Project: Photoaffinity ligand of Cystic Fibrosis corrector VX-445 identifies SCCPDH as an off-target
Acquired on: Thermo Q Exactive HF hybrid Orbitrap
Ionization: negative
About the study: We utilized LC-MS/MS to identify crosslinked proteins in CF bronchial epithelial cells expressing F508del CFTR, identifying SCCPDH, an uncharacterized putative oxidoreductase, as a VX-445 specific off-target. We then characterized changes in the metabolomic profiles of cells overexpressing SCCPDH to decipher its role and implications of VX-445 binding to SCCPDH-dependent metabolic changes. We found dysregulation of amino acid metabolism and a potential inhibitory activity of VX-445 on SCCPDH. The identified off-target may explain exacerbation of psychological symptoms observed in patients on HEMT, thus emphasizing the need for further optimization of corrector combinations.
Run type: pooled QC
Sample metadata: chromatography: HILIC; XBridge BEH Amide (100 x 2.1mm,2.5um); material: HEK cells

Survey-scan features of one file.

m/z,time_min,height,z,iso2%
305.124,1.36,5.2e4,-,-
127.039,1.36,5.0e4,-,-
465.235,1.36,4.9e4,-,-
557.922,1.36,4.5e4,-,-
532.029,1.36,4.4e4,-,-
421.209,1.36,3.6e4,-,-
304.987,1.36,3.1e4,-,-
333.156,1.36,1.1e5,-,-
505.011,1.36,1.1e5,1,-
257.140,1.36,5.2e4,-,-
481.230,1.36,4.8e4,-,-
213.113,1.36,4.7e4,-,-
301.129,1.36,3.8e4,-,-
583.026,1.36,3.4e4,-,-
395.015,1.36,3.1e4,-,-
269.140,1.37,4.0e4,-,-
185.081,1.37,9.8e4,-,-
363.167,1.37,4.3e4,-,-
162.998,1.37,3.7e4,-,-
264.991,1.37,3.1e4,-,-
273.135,1.38,8.0e4,-,-
241.010,1.38,6.1e4,-,-
108.045,1.38,4.3e4,-,-
136.040,1.38,3.1e4,-,-
331.140,1.39,5.4e4,-,-
255.124,1.39,3.1e4,-,-
159.102,1.39,7.9e4,-,-
329.161,1.39,4.3e4,-,-
283.002,1.39,3.4e4,-,-
195.139,1.39,3.1e4,-,-
236.096,1.40,1.4e5,-,-
227.129,1.40,1.2e5,1,-
135.970,1.40,7.5e4,-,-
239.129,1.40,4.7e4,-,-
125.096,1.40,3.9e4,-,-
348.991,1.41,1.4e5,1,25
368.999,1.41,5.2e4,-,-
289.011,1.41,3.5e4,-,-
378.984,1.41,3.3e4,-,-
436.971,1.43,8.4e4,1,26
